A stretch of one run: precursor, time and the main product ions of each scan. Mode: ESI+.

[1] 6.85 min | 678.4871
678.485  31;
661.460  26;
292.240  16;
291.236  100;
247.209  64;
177.115  40;
165.094  31;
133.088  98;
121.066  16;
89.061  30

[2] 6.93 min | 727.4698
727.469  100;
133.087  1

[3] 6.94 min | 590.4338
573.404  29;
447.266  24;
291.234  94;
247.209  83;
177.115  35;
165.094  36;
147.082  21;
133.088  100;
121.066  31;
89.061  42

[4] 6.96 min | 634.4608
634.463  22;
617.433  30;
335.262  18;
291.237  100;
247.210  73;
177.115  47;
165.094  29;
133.088  69;
121.066  19;
89.061  35

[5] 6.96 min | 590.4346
573.405  28;
292.239  27;
291.236  87;
247.209  73;
177.115  45;
165.093  37;
147.083  21;
133.088  100;
121.066  33;
89.062  47

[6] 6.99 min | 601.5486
284.271  20;
283.267  93;
266.260  23;
265.257  100;
247.246  69;
167.146  17;
163.151  18;
153.130  18;
149.135  20;
135.119  18

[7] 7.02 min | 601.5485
284.271  20;
283.267  94;
266.260  22;
265.257  100;
247.246  70;
163.150  19;
153.130  20;
149.134  21;
139.114  19;
135.119  19

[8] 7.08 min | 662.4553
662.456  64;
278.223  17;
277.220  58;
233.193  70;
165.093  27;
133.088  28;
131.072  16;
121.065  18;
89.061  22;
87.045  100

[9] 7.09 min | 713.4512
713.452  100;
711.438  71

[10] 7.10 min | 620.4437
618.429  27;
558.025  33;
540.013  100;
477.998  38;
476.001  18;
393.977  20;
277.220  39;
233.193  34;
165.094  18;
87.045  47

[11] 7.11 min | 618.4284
618.429  32;
558.024  38;
540.014  100;
477.995  38;
475.997  26;
393.977  24;
277.220  55;
233.194  49;
133.088  27;
87.045  61

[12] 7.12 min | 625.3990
625.399  52;
623.384  69;
623.039  27;
622.037  100;
558.021  5;
540.012  13;
477.995  4;
475.997  3;
393.976  4

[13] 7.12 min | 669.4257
669.426  100;
667.410  79

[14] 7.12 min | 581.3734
581.372  54;
579.357  100

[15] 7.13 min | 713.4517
713.453  100;
711.437  19

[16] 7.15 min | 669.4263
669.426  100;
667.411  12;
667.356  1;
666.448  1;
635.465  1;
355.216  1;
344.233  1;
343.225  3;
337.209  2;
322.246  1

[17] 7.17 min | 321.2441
321.244  100;
181.089  3

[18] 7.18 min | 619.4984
540.012  6;
322.248  20;
321.245  100

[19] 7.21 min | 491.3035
491.303  100;
489.313  1;
379.177  2;
344.232  1;
343.224  2;
234.196  1;
233.194  2;
171.065  1;
165.090  1;
154.061  1

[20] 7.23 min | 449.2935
449.293  74;
447.277  100

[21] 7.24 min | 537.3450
537.346  100;
535.330  11;
425.227  1;
355.228  1;
343.225  3;
337.228  1;
188.104  1;
133.090  1;
89.063  1

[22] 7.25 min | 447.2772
447.277  100;
369.303  3;
335.148  2;
165.094  5;
156.079  3;
133.086  2;
127.039  2;
111.045  2;
91.056  2

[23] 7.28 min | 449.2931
449.292  100;
447.278  59;
337.163  2

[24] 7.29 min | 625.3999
625.400  38;
623.347  7;
623.041  23;
622.343  16;
622.036  100;
558.026  4;
540.012  15;
477.996  4;
476.000  3

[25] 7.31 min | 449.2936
449.292  100;
447.276  16;
186.088  2;
128.957  2

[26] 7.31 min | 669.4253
669.425  100;
667.377  12;
666.372  29

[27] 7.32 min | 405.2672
405.265  100;
403.249  19;
139.004  6

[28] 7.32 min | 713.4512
713.451  100;
711.448  1;
711.397  3;
710.403  4

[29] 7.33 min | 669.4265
669.425  100;
667.375  9;
666.370  21

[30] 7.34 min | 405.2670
405.265  100;
403.249  19;
293.141  4;
171.069  4;
80.948  4

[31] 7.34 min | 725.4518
725.455  100;
723.475  2;
722.478  2;
177.110  2;
133.086  3

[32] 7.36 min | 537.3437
537.346  100;
535.297  22;
534.293  39;
475.310  3;
457.352  2

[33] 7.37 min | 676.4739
676.476  29;
673.404  13;
277.218  27;
234.197  10;
233.193  33;
177.124  12;
147.087  8;
133.087  13;
102.064  9;
101.060  100

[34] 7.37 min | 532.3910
532.391  38;
475.307  70;
403.245  31;
277.219  91;
233.192  82;
165.094  100;
133.089  67;
121.067  49;
89.061  32;
86.005  30

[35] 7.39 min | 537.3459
537.347  100;
535.367  2;
535.301  12;
534.290  20;
171.064  1

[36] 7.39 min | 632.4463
632.444  31;
629.383  7;
277.218  18;
233.195  26;
233.138  8;
177.129  7;
147.084  7;
145.089  8;
102.064  11;
101.061  100

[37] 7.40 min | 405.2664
405.267  100;
293.140  6;
152.077  5;
151.077  27

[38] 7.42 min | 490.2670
490.267  100;
488.373  11;
487.368  14;
277.219  5;
233.194  9;
177.112  8;
165.091  6;
155.070  5;
80.950  5

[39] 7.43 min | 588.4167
277.215  16;
233.193  29;
221.161  11;
177.114  14;
101.061  100

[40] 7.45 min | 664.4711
664.478  58;
647.440  25;
319.267  33;
278.220  25;
277.222  42;
233.196  45;
165.092  32;
133.088  100;
121.067  25;
89.062  46

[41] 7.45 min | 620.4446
558.023  31;
541.020  11;
540.013  100;
477.995  34;
476.002  18;
455.994  20;
415.978  12;
413.983  15;
393.976  21;
351.966  14

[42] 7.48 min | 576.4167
576.419  43;
574.380  47;
559.394  39;
277.219  100;
233.193  45;
177.114  36;
165.094  40;
133.088  91;
121.067  36;
89.061  41

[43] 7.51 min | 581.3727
581.371  100;
579.395  26;
469.243  1;
267.172  1;
149.101  1;
89.061  1

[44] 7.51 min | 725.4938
725.489  100;
243.129  1;
200.107  1;
199.094  1

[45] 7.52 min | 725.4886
725.490  100;
133.087  1

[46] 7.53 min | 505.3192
505.319  100;
128.956  3

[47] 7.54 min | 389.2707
389.270  100;
277.142  9;
267.171  11;
209.141  6;
80.949  5

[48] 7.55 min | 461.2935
461.295  100;
300.067  4;
299.068  17;
283.049  9;
281.054  32;
225.043  9;
223.065  16;
207.036  14

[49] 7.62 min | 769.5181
769.519  100;
766.566  1

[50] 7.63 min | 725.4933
725.493  100;
372.255  1;
177.116  1;
128.956  1

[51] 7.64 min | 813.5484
813.546  100;
811.594  1;
810.581  1;
809.592  1;
133.087  1;
89.059  1

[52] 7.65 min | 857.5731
857.573  100;
855.600  2;
854.607  3;
853.615  2;
372.253  1;
209.117  1;
133.087  1;
128.956  1

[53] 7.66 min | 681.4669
681.466  100

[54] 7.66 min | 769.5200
769.521  100;
766.558  1;
133.089  1

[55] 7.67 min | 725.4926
725.494  100

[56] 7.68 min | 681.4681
681.468  100

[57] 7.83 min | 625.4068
625.409  21;
623.047  25;
622.044  100;
558.029  5;
540.021  12;
478.001  4;
476.007  4

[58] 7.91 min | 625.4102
625.411  19;
623.051  27;
622.047  100;
558.036  4;
540.022  11;
478.007  4;
476.009  3;
393.986  4

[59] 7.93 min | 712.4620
712.461  100;
709.442  1;
699.435  1;
325.224  1;
265.172  1;
239.117  2;
177.119  1;
175.105  1;
133.090  5;
89.063  2

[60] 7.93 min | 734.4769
734.474  100;
690.936  1;
519.272  1;
325.221  1;
233.202  1;
177.117  1;
144.080  2;
133.092  2;
89.064  1

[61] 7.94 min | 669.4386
669.441  100;
133.090  3

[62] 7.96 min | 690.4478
690.447  100;
688.437  1;
687.929  1;
623.383  1;
552.560  1;
239.116  1;
233.200  1;
177.119  1;
133.090  2;
89.065  2

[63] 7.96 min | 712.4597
712.461  100;
669.940  2;
655.400  2;
133.089  3;
89.062  3

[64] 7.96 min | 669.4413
669.440  100;
611.368  1;
239.113  3;
133.092  1;
89.063  4

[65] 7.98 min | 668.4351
668.435  100;
665.482  1;
665.419  1;
265.134  1;
177.119  2;
155.077  1;
133.090  2;
90.066  1;
89.062  1;
87.049  1

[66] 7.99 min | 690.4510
690.450  100;
688.798  2;
646.923  3;
646.431  2;
133.092  5;
102.072  2;
89.063  4

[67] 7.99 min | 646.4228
646.420  100;
644.415  1;
643.916  1;
643.407  2;
567.352  1;
519.291  1;
213.102  1;
177.119  2;
133.089  3;
89.064  4

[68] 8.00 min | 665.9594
625.390  26;
624.901  20;
611.382  24;
359.213  23;
277.221  42;
233.198  40;
177.120  39;
133.090  100;
89.062  38

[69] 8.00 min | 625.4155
625.413  28;
623.055  24;
622.051  100;
558.037  3;
540.025  12;
478.008  3

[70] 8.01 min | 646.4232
646.423  100;
644.410  1;
644.042  1;
643.418  1;
519.276  1;
239.116  1;
233.205  2;
133.091  4;
128.961  1;
89.064  2

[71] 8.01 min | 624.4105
624.410  23;
622.054  100;
558.039  3;
540.028  10;
478.008  4

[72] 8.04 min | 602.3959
602.396  100;
599.884  1;
599.390  1;
581.382  1;
239.115  2;
185.103  1;
177.119  1;
166.097  1;
133.091  2;
89.063  2

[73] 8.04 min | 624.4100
624.411  14;
622.054  100;
558.040  3;
540.029  9;
478.009  4

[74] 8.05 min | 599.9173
243.132  49;
239.120  60;
177.123  51;
133.095  46;
89.064  100

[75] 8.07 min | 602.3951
602.395  100;
283.150  2;
133.091  2;
89.063  2;
80.952  2

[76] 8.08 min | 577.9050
559.405  27;
277.228  55;
257.142  27;
215.098  46;
213.099  38;
209.127  38;
165.095  38;
133.092  100;
121.071  35;
89.062  44

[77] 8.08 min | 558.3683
558.367  100;
537.341  2;
213.101  2;
133.092  2;
89.063  2

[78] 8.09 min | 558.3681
558.368  100;
555.352  3;
233.197  2;
200.113  1;
133.091  3;
89.062  2

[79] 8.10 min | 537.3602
537.362  100;
497.301  2;
282.289  2

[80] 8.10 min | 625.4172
625.419  20;
623.057  24;
622.053  100;
558.040  4;
540.029  11;
478.007  4

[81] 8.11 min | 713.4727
713.473  100;
711.967  5;
711.448  3;
519.292  2

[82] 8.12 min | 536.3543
536.353  100;
331.183  5;
186.097  5;
184.895  5;
128.958  4

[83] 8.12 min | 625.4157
625.417  23;
623.055  24;
622.053  100;
558.039  4;
540.027  13;
478.005  5;
456.005  3;
393.987  3

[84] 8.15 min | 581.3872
581.388  100;
302.228  3;
301.222  7

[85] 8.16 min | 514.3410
514.335  9;
258.260  20;
257.257  100;
239.247  33;
123.121  9;
109.104  14;
95.090  16;
89.063  6;
85.105  7;
71.088  6

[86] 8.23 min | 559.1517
559.152  100;
357.081  12;
355.080  5;
301.222  7;
301.071  7;
283.060  6;
269.007  5;
225.068  11;
223.071  6;
207.042  5

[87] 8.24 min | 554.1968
357.080  27;
356.083  33;
355.084  100;
299.074  29;
285.024  22;
282.061  20;
281.061  43;
267.009  33;
225.053  43;
223.073  74

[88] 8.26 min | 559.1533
559.151  100;
557.356  10;
519.287  7;
400.292  7;
357.085  13;
283.066  6;
225.054  6;
224.070  6;
223.071  7

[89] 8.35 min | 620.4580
558.037  28;
541.025  16;
540.023  100;
478.005  34;
476.011  22;
456.005  22;
415.991  11;
413.995  10;
393.984  25;
331.967  8

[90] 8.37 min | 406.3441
406.347  67;
362.340  13;
361.341  35;
360.335  100;
357.238  16;
339.237  49;
322.215  17;
321.222  74;
184.897  31

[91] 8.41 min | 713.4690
713.473  100;
711.960  3;
711.453  3;
102.071  2

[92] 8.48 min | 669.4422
669.443  100

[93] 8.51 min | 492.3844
492.382  100;
422.350  4;
421.344  9;
293.201  5;
292.199  48;
112.041  5

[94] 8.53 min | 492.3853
492.382  92;
421.342  17;
293.208  11;
292.198  100;
156.079  6

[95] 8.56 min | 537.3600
537.358  100;
355.080  3;
299.322  2;
242.857  2;
223.071  2;
127.042  2;
80.951  1

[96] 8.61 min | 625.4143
625.414  24;
623.055  24;
622.052  100;
558.036  4;
540.026  13;
478.004  6;
456.005  3;
393.984  4

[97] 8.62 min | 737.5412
737.547  100;
734.980  4;
734.491  3;
669.437  3;
232.135  2;
177.117  6;
166.097  2;
133.093  6;
89.063  2;
73.033  2

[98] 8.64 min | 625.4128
625.413  23;
623.052  26;
622.050  100;
558.034  4;
540.026  12;
478.006  6;
393.984  3

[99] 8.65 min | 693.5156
693.515  100;
691.451  3;
690.955  5;
690.455  11;
133.092  2;
89.065  3

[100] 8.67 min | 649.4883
649.488  100;
647.424  5;
646.926  8;
646.424  15;
233.194  2;
184.895  3;
128.958  2

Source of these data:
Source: Homo sapiens
Mass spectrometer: maXis
Preparation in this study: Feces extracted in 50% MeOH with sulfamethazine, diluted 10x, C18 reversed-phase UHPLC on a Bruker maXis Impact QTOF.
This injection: extract: 50% methanol; material: feces; method: C18 RP-UHPLC, Bruker maXis Impact; clinical group: HIV infection with opioid and methamphetamine addiction; treatment: with buffer
Data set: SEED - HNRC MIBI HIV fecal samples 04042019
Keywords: CMI, SEED, HIV, fecal, Human
